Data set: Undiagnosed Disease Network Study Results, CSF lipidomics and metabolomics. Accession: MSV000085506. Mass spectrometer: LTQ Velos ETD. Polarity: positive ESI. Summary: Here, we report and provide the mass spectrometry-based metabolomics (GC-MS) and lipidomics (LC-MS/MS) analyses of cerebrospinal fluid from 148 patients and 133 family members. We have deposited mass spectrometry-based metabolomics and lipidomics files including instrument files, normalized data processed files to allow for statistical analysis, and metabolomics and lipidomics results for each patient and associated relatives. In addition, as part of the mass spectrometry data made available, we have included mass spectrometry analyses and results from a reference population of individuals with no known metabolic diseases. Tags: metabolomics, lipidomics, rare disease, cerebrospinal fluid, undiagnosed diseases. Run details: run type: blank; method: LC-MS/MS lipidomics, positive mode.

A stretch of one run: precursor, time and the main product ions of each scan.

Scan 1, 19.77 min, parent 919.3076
901.689 [107] | 900.999 [74] | 861.251 [150] | 860.138 [93] | 859.176 [66] | 834.714 [89] | 831.037 [1000] | 757.014 [107] |
697.052 [68] | 535.071 [65]

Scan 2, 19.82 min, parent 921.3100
905.150 [51] | 903.479 [111] | 885.116 [76] | 835.915 [42] | 833.017 [1000] | 831.118 [41] | 805.506 [45] | 759.056 [134] |
744.987 [54] | 699.205 [46]

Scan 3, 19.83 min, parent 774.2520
429.085 [77] | 359.026 [147] | 355.070 [1000] | 341.018 [335] | 299.061 [131] | 285.009 [176] | 281.051 [338] | 266.999 [131] |
223.063 [148] | 149.045 [78]

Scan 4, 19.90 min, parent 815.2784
797.577 [394] | 796.575 [1000] | 708.976 [120] | 706.905 [103] | 363.152 [110] | 360.301 [115] | 266.003 [106] | 241.221 [117] |
138.934 [110] | 105.056 [111]

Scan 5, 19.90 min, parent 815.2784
798.624 [135] | 797.634 [1000] | 796.639 [833] | 778.893 [133] | 771.165 [99] | 757.230 [349] | 755.354 [105] | 730.740 [98] |
729.967 [251] | 697.139 [115]

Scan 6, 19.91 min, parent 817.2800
799.279 [377] | 798.349 [79] | 785.134 [454] | 728.659 [96] | 727.086 [547] | 726.454 [85] | 711.030 [1000] | 697.032 [325] |
623.020 [180] | 594.990 [110]

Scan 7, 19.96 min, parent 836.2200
819.166 [1000] | 817.647 [67] | 803.328 [39] | 801.127 [28] | 787.246 [49] | 729.226 [89] | 728.449 [32] | 720.493 [28] |
713.223 [67] | 698.843 [69]

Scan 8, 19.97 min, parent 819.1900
801.123 [384] | 787.242 [470] | 729.100 [651] | 728.184 [106] | 713.146 [1000] | 712.350 [271] | 711.250 [88] | 699.123 [352] |
625.008 [216] | 491.075 [82]

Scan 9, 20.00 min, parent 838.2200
821.102 [1000] | 819.509 [79] | 805.311 [88] | 803.362 [53] | 791.710 [57] | 789.042 [178] | 731.171 [81] | 730.246 [55] |
715.173 [93] | 701.116 [96]

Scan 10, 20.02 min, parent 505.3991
496.942 [1000] | 488.306 [290] | 487.479 [225] | 446.999 [588] | 445.333 [461] | 417.089 [525] | 371.213 [190] | 283.056 [650] |
281.994 [366] | 281.048 [832]

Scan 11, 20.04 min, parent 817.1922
801.068 [45] | 799.718 [44] | 799.037 [250] | 785.130 [317] | 727.038 [570] | 711.035 [1000] | 697.015 [292] | 622.968 [204] |
489.064 [39] | 221.103 [52]

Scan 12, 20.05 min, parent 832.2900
741.009 [1000] | 725.051 [36] | 519.004 [89] | 503.035 [991] | 445.088 [126] | 429.019 [445] | 371.045 [140] | 355.017 [178] |
340.960 [53] | 281.025 [222]

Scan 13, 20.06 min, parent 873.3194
856.490 [999] | 855.585 [772] | 843.070 [424] | 837.190 [1000] | 815.235 [786] | 813.804 [626] | 812.972 [416] | 788.079 [786] |
757.287 [404] | 729.950 [382]

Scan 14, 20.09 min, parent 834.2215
817.118 [1000] | 785.081 [232] | 743.191 [848] | 742.305 [278] | 727.129 [180] | 711.054 [200] | 505.068 [477] | 504.104 [220] |
503.054 [190] | 431.065 [161]

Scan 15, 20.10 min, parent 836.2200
819.190 [1000] | 818.250 [135] | 803.122 [101] | 801.359 [119] | 787.077 [199] | 745.207 [333] | 744.166 [83] | 729.139 [261] |
713.182 [122] | 505.211 [101]

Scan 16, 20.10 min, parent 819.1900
803.213 [278] | 801.164 [501] | 787.108 [515] | 729.181 [693] | 728.447 [127] | 713.209 [1000] | 712.161 [131] | 711.208 [119] |
699.180 [304] | 624.811 [169]

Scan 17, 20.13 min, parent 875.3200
858.839 [369] | 857.008 [478] | 839.737 [313] | 838.800 [328] | 817.265 [1000] | 815.534 [356] | 812.064 [235] | 791.224 [227] |
779.026 [186] | 759.133 [287]

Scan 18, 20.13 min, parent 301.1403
283.943 [143] | 283.181 [198] | 265.063 [141] | 245.159 [250] | 241.031 [252] | 240.251 [1000] | 170.977 [67]

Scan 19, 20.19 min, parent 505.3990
497.070 [1000] | 495.970 [276] | 488.379 [502] | 487.222 [671] | 463.235 [257] | 447.421 [376] | 446.124 [291] | 445.078 [197] |
418.949 [223] | 283.046 [267]

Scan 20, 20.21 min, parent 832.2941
815.740 [219] | 744.023 [964] | 743.142 [165] | 741.134 [917] | 670.082 [260] | 610.175 [355] | 503.123 [1000] | 429.146 [384] |
355.139 [378] | 281.142 [307]

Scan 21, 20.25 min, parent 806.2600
313.095 [28] | 312.099 [21] | 311.098 [56] | 239.076 [254] | 238.080 [268] | 237.079 [1000] | 207.068 [22] | 163.060 [32]

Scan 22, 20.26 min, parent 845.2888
827.772 [809] | 826.718 [495] | 809.433 [245] | 807.417 [348] | 787.107 [1000] | 785.037 [516] | 759.848 [801] | 757.002 [209] |
728.969 [337] | 727.276 [317]

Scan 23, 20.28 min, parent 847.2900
812.226 [612] | 811.403 [291] | 787.180 [1000] | 778.920 [315] | 778.298 [205] | 762.962 [329] | 761.244 [244] | 723.663 [415] |
711.848 [347] | 368.068 [429]

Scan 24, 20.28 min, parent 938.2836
429.088 [135] | 359.028 [249] | 355.070 [1000] | 341.017 [568] | 299.062 [172] | 285.009 [267] | 281.051 [397] | 266.999 [261] |
237.079 [663] | 223.064 [132]

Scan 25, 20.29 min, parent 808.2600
313.095 [52] | 312.100 [37] | 311.099 [34] | 241.072 [56] | 240.077 [128] | 239.076 [679] | 238.080 [461] | 237.079 [1000] |
223.064 [26] | 163.060 [49]

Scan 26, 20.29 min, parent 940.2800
357.067 [513] | 356.070 [451] | 355.070 [1000] | 343.015 [308] | 342.018 [243] | 341.017 [506] | 285.009 [311] | 281.051 [420] |
266.999 [289] | 237.079 [936]

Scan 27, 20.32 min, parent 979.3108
961.806 [448] | 961.146 [341] | 943.655 [710] | 919.206 [361] | 894.156 [1000] | 891.039 [547] | 842.977 [283] | 786.631 [403] |
742.596 [292] | 671.674 [274]

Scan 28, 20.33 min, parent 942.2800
358.066 [308] | 357.069 [857] | 356.070 [532] | 355.069 [784] | 343.016 [610] | 342.017 [370] | 341.017 [413] | 283.048 [289] |
281.052 [469] | 237.079 [1000]

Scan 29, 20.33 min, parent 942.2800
907.238 [280] | 893.117 [1000] | 433.096 [162] | 432.103 [211] | 431.109 [389] | 430.079 [198] | 429.103 [135] | 357.097 [186] |
356.053 [105] | 355.186 [162]

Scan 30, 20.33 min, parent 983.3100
948.448 [458] | 925.142 [441] | 904.968 [500] | 898.765 [669] | 877.115 [848] | 867.204 [992] | 667.750 [727] | 539.276 [1000] |
506.501 [443] | 309.858 [632]

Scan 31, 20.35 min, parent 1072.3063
1038.228 [1000] | 1037.105 [171] | 1035.886 [95] | 504.101 [142] | 446.218 [107] | 430.361 [167] | 429.212 [222] | 371.199 [169] |
355.024 [261] | 251.202 [99]

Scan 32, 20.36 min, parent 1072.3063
1037.269 [1000] | 1036.184 [412] | 1021.162 [61] | 503.131 [240] | 445.246 [111] | 429.146 [210] | 371.024 [144] | 355.147 [302] |
341.146 [112] | 281.102 [135]

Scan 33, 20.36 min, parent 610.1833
400.985 [211] | 356.071 [127] | 355.070 [1000] | 299.062 [122] | 285.010 [241] | 281.051 [302] | 266.999 [247] | 221.085 [422] |
149.045 [168] | 147.066 [105]

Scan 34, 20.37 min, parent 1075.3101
1040.244 [1000] | 1039.174 [381] | 579.248 [82] | 506.196 [93] | 504.208 [133] | 503.171 [109] | 431.268 [112] | 429.177 [114] |
355.122 [79] | 341.108 [73]

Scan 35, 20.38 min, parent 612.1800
402.982 [206] | 357.068 [1000] | 356.071 [399] | 355.070 [613] | 285.010 [137] | 283.048 [165] | 281.051 [220] | 223.081 [171] |
221.084 [388] | 149.045 [155]

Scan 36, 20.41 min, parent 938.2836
429.089 [116] | 359.028 [220] | 355.070 [1000] | 341.017 [524] | 299.061 [182] | 285.010 [233] | 281.051 [388] | 266.999 [234] |
237.079 [601] | 223.063 [109]

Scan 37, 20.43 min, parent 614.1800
404.980 [173] | 359.065 [605] | 358.068 [462] | 357.067 [1000] | 356.070 [250] | 355.070 [188] | 283.048 [246] | 268.996 [167] |
223.081 [278] | 221.084 [241]

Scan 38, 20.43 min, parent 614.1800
597.294 [56] | 581.161 [115] | 373.089 [52] | 359.044 [671] | 358.098 [499] | 357.097 [1000] | 356.108 [264] | 355.081 [202] |
283.024 [58] | 223.110 [48]

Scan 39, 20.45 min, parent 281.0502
269.008 [291] | 267.073 [257] | 264.220 [641] | 263.312 [837] | 245.302 [527] | 207.945 [634] | 207.149 [1000] | 149.971 [587] |
148.952 [340] | 121.093 [202]

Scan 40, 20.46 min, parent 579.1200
490.965 [333] | 417.073 [581] | 415.191 [389] | 357.058 [893] | 356.148 [332] | 355.083 [406] | 301.186 [344] | 281.097 [392] |
223.055 [358] | 221.036 [1000]

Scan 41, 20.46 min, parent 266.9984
259.153 [450] | 256.169 [209] | 252.089 [189] | 251.043 [336] | 250.013 [195] | 248.108 [260] | 211.160 [269] | 207.090 [295] |
169.163 [159] | 167.164 [1000]

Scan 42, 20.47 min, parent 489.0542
489.049 [36] | 418.994 [163] | 401.978 [33] | 400.984 [1000] | 394.813 [21] | 373.859 [22] | 178.053 [21] | 149.045 [152] |
147.065 [72]

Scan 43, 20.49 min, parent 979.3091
969.004 [635] | 962.640 [1000] | 960.185 [679] | 944.020 [540] | 919.878 [727] | 503.264 [786] | 429.214 [591] | 341.176 [740] |
281.097 [785] | 221.219 [580]

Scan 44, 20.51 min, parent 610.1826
415.037 [103] | 400.985 [161] | 355.070 [1000] | 299.062 [90] | 285.010 [150] | 281.051 [238] | 266.999 [163] | 221.084 [329] |
149.045 [117] | 147.066 [76]

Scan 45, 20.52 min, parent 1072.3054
1038.343 [1000] | 1037.208 [384] | 1011.927 [112] | 520.171 [128] | 429.165 [129] | 359.112 [76] | 356.432 [188] | 341.110 [124] |
251.065 [85] | 249.158 [147]

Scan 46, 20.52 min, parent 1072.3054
1038.357 [55] | 1037.131 [1000] | 864.016 [69] | 831.206 [111] | 666.415 [58] | 444.972 [69] | 429.124 [430] | 355.006 [341] |
342.847 [149] | 280.972 [277]

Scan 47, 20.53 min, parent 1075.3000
1040.473 [1000] | 1039.818 [632] | 1017.212 [413] | 990.592 [391] | 812.591 [327] | 432.102 [245] | 430.122 [419] | 371.991 [253] |
371.279 [227] | 287.001 [194]

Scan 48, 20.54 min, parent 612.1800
402.982 [208] | 357.068 [1000] | 356.070 [349] | 355.070 [612] | 283.048 [149] | 281.051 [196] | 266.999 [129] | 223.081 [179] |
221.084 [375] | 149.045 [165]

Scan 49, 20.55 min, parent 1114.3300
1096.479 [108] | 1095.578 [1000] | 1075.890 [694] | 1069.809 [100] | 1056.156 [626] | 1052.996 [245] | 1046.686 [312] | 864.111 [118] |
760.565 [118]

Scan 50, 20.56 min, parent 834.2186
817.741 [64] | 817.058 [1000] | 815.604 [64] | 801.195 [51] | 799.089 [158] | 785.172 [55] | 727.079 [153] | 711.104 [64] |
697.062 [24]

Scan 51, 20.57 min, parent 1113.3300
1105.860 [311] | 1095.464 [567] | 1075.880 [471] | 1055.718 [425] | 1053.435 [706] | 1047.564 [510] | 1029.110 [455] | 1025.225 [1000] |
860.673 [428] | 796.761 [437]

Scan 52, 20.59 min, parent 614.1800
404.980 [158] | 359.065 [592] | 358.068 [460] | 357.067 [1000] | 356.070 [253] | 355.070 [226] | 283.048 [233] | 223.081 [329] |
221.084 [260] | 149.045 [160]

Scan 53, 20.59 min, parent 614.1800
597.325 [63] | 581.170 [94] | 373.053 [72] | 359.109 [590] | 358.064 [433] | 357.047 [1000] | 356.024 [239] | 355.010 [160] |
283.060 [50] | 223.119 [47]

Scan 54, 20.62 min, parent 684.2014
475.003 [420] | 400.985 [753] | 355.069 [317] | 341.018 [424] | 281.051 [186] | 239.095 [227] | 225.043 [221] | 221.084 [1000] |
149.045 [731] | 147.066 [477]

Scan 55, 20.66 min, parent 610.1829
415.037 [108] | 400.984 [162] | 355.070 [1000] | 299.062 [92] | 285.010 [151] | 281.051 [227] | 266.999 [159] | 221.084 [354] |
149.045 [126] | 147.066 [75]

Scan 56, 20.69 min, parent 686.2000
669.064 [1000] | 653.122 [812] | 652.149 [65]

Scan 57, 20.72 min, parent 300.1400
283.121 [1000] | 281.822 [314] | 272.206 [113] | 271.181 [228] | 259.014 [106] | 256.282 [119] | 245.099 [169] | 243.201 [159] |
172.087 [103] | 97.091 [117]

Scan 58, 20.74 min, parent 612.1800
402.982 [207] | 357.067 [1000] | 356.070 [382] | 355.070 [605] | 285.010 [151] | 283.048 [179] | 281.051 [215] | 223.081 [154] |
221.084 [372] | 149.045 [175]

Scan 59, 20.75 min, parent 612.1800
595.108 [75] | 579.133 [65] | 373.164 [49] | 371.185 [39] | 357.081 [1000] | 356.078 [373] | 355.104 [561] | 283.126 [45] |
281.044 [34] | 221.051 [42]

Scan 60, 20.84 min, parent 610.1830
415.037 [108] | 400.985 [163] | 355.070 [1000] | 299.062 [92] | 285.010 [155] | 281.051 [237] | 266.999 [156] | 221.084 [323] |
149.045 [113] | 147.066 [72]

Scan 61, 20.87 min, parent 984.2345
949.820 [29] | 949.177 [1000] | 947.812 [68] | 933.148 [539] | 877.090 [281] | 861.071 [55] | 859.377 [40] | 845.251 [106] |
787.119 [93] | 771.132 [78]

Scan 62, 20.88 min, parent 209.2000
191.022 [994] | 182.177 [317] | 167.027 [566] | 153.165 [62] | 149.023 [1000] | 139.125 [228]

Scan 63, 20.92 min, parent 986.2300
968.838 [34] | 951.097 [1000] | 949.599 [48] | 935.074 [431] | 878.971 [323] | 877.468 [37] | 861.243 [42] | 847.122 [92] |
789.063 [90] | 773.112 [55]

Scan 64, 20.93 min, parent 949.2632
933.139 [1000] | 931.724 [188] | 930.973 [78] | 913.245 [102] | 891.128 [85] | 889.164 [46] | 863.680 [53] | 845.120 [326] |
833.335 [46] | 771.190 [79]

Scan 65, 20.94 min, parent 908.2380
359.028 [208] | 356.071 [620] | 355.070 [1000] | 342.018 [234] | 341.018 [434] | 285.010 [238] | 282.052 [202] | 281.051 [520] |
266.999 [246] | 223.064 [265]

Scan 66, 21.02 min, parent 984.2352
966.781 [191] | 949.210 [1000] | 948.579 [254] | 933.287 [461] | 899.002 [158] | 877.124 [804] | 876.286 [190] | 859.069 [146] |
845.092 [253] | 787.174 [351]

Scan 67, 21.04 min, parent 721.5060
705.500 [1000] | 704.503 [324] | 703.471 [274] | 685.418 [400] | 663.424 [879] | 662.249 [212] | 661.233 [380] | 637.178 [331] |
636.240 [535] | 469.317 [260]

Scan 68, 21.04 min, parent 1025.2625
849.840 [564] | 848.865 [1000] | 847.817 [579] | 791.823 [606] | 730.347 [505] | 645.297 [521] | 581.242 [495] | 392.658 [542] |
374.688 [496] | 133.964 [520]

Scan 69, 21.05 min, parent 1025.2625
1008.959 [631] | 1007.771 [1000] | 1007.060 [848] | 989.662 [778] | 967.178 [805] | 940.437 [653] | 939.509 [998] | 937.083 [759] |
908.761 [644] | 803.073 [554]

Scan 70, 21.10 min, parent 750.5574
750.558 [1000] | 733.618 [240] | 732.529 [184] | 715.599 [136] | 714.896 [69] | 692.473 [249] | 690.522 [87] | 665.865 [73] |
664.776 [99] | 663.508 [288]

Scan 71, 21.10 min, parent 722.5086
672.244 [537] | 608.395 [652] | 575.048 [558] | 400.410 [654] | 326.718 [497] | 191.858 [572] | 173.875 [515] | 160.112 [577] |
133.086 [1000]

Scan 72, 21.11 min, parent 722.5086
706.537 [716] | 705.497 [1000] | 704.541 [90] | 687.354 [79] | 665.534 [62] | 664.509 [901] | 663.465 [476] | 637.987 [69] |
607.465 [52] | 309.225 [78]

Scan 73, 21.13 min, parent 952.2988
429.088 [124] | 359.028 [240] | 355.070 [1000] | 341.017 [662] | 299.063 [141] | 285.010 [160] | 281.051 [409] | 266.999 [290] |
223.063 [123] | 149.045 [129]

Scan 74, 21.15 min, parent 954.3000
891.281 [1000] | 890.634 [296] | 445.079 [106] | 431.069 [593] | 430.098 [383] | 429.055 [596] | 371.139 [104] | 357.099 [264] |
356.059 [240] | 355.085 [334]

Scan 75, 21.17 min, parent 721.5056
704.476 [376] | 703.610 [379] | 694.528 [325] | 663.637 [1000] | 636.658 [398] | 634.075 [328] | 605.824 [421] | 512.348 [393] |
413.169 [277] | 378.362 [318]

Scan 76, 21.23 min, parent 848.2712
429.088 [101] | 359.028 [178] | 355.070 [1000] | 341.018 [445] | 299.062 [155] | 285.009 [226] | 281.051 [343] | 266.999 [254] |
223.064 [145] | 149.045 [82]

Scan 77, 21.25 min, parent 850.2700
357.067 [680] | 356.071 [515] | 355.070 [1000] | 343.016 [257] | 342.017 [190] | 341.017 [409] | 285.010 [272] | 281.051 [404] |
266.999 [280] | 223.064 [203]

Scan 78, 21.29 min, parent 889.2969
870.612 [1000] | 842.955 [320] | 415.288 [329] | 348.317 [325] | 271.125 [342] | 249.140 [336] | 182.217 [286] | 166.045 [244]

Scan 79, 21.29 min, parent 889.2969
871.586 [1000] | 870.634 [797] | 853.421 [277] | 831.555 [211] | 830.814 [181] | 829.414 [392] | 826.467 [165] | 803.889 [170] |
799.558 [148] | 773.326 [472]

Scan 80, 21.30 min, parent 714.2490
607.125 [28] | 533.113 [34] | 459.086 [50] | 445.033 [69] | 385.043 [64] | 371.062 [146] | 355.033 [76] | 311.030 [149] |
237.038 [1000] | 207.063 [67]

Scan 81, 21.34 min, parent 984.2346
967.084 [245] | 966.031 [163] | 949.310 [157] | 948.687 [93] | 926.498 [100] | 877.199 [1000] | 876.543 [393] | 845.178 [93] |
787.133 [440] | 771.012 [209]

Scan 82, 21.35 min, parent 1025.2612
1008.635 [551] | 1007.790 [774] | 990.559 [628] | 988.413 [702] | 968.578 [585] | 967.670 [508] | 941.359 [1000] | 938.022 [484] |
910.405 [965] | 803.550 [588]

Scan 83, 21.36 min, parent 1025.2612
1007.666 [836] | 1006.837 [609] | 989.011 [1000] | 986.754 [346] | 968.214 [292] | 967.554 [363] | 966.921 [468] | 965.841 [630] |
940.110 [887] | 907.705 [336]

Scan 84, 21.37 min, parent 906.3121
359.028 [175] | 355.070 [1000] | 341.017 [494] | 299.063 [163] | 285.009 [327] | 281.050 [410] | 266.998 [215] | 223.065 [167] |
221.085 [141] | 149.045 [161]

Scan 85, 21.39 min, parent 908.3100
817.203 [1000] | 816.298 [266] | 579.116 [101] | 505.071 [166] | 504.167 [92] | 431.190 [117] | 429.117 [106] | 357.055 [410] |
356.041 [277] | 355.061 [542]

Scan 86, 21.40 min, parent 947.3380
930.489 [426] | 929.582 [726] | 928.457 [441] | 911.356 [667] | 909.623 [289] | 901.824 [304] | 888.685 [324] | 887.735 [1000] |
861.834 [493] | 831.051 [463]

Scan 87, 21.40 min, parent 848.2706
379.159 [68] | 359.030 [183] | 355.069 [1000] | 341.017 [437] | 299.062 [115] | 285.009 [236] | 281.051 [353] | 266.998 [205] |
225.042 [111] | 223.063 [117]

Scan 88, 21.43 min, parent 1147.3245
1113.236 [1000] | 1112.320 [392] | 504.134 [120] | 503.086 [130] | 430.118 [180] | 429.121 [346] | 371.227 [115] | 356.158 [244] |
355.165 [274] | 341.126 [150]

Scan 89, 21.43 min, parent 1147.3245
1112.408 [1000] | 1111.729 [828] | 1110.272 [171] | 504.146 [138] | 445.121 [109] | 430.171 [365] | 429.025 [301] | 355.043 [491] |
341.032 [174] | 281.143 [138]

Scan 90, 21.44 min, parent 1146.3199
1111.294 [1000] | 1110.457 [427] | 577.156 [109] | 503.141 [252] | 445.099 [119] | 429.151 [448] | 371.123 [99] | 355.015 [315] |
341.091 [216] | 281.100 [143]

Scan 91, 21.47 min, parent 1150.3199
1115.495 [858] | 1114.665 [1000] | 1113.474 [371] | 1098.999 [257] | 939.362 [211] | 431.170 [321] | 430.092 [503] | 429.061 [205] |
356.653 [356] | 342.055 [380]

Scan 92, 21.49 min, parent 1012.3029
359.028 [280] | 355.070 [1000] | 341.017 [625] | 299.062 [192] | 285.009 [261] | 281.051 [453] | 266.999 [297] | 237.079 [667] |
223.063 [122] | 149.045 [165]

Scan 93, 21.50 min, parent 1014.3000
359.029 [323] | 357.068 [495] | 356.070 [483] | 355.070 [995] | 342.018 [350] | 341.017 [634] | 285.009 [358] | 281.051 [622] |
266.998 [361] | 237.079 [1000]

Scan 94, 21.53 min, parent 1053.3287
1035.790 [698] | 1017.521 [289] | 965.307 [978] | 964.160 [712] | 963.300 [351] | 891.106 [520] | 866.110 [467] | 831.123 [432] |
608.838 [1000] | 282.998 [210]

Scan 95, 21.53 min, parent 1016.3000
361.025 [352] | 357.068 [835] | 356.071 [599] | 355.069 [792] | 343.017 [565] | 342.019 [457] | 341.016 [499] | 281.051 [576] |
238.080 [390] | 237.079 [1000]

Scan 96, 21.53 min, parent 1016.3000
981.361 [272] | 967.222 [1000] | 966.393 [301] | 505.151 [375] | 504.081 [211] | 431.097 [494] | 430.096 [241] | 429.043 [304] |
357.036 [207] | 355.030 [182]

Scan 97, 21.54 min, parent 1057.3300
1021.639 [452] | 1019.794 [606] | 975.840 [801] | 899.301 [783] | 893.045 [330] | 880.292 [418] | 822.205 [1000] | 812.489 [573] |
809.217 [420] | 740.433 [672]

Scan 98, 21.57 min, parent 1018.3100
983.222 [299] | 969.219 [1000] | 968.341 [479] | 507.069 [268] | 506.121 [283] | 505.092 [257] | 433.082 [294] | 432.040 [258] |
431.045 [325] | 357.033 [232]

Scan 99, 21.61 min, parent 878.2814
829.233 [1000] | 828.616 [179] | 607.122 [56] | 311.079 [25] | 237.058 [187]

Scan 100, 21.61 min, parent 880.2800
313.096 [26] | 312.098 [23] | 311.098 [60] | 239.076 [221] | 238.080 [258] | 237.079 [1000] | 223.064 [23] | 207.068 [25] |
163.060 [48]
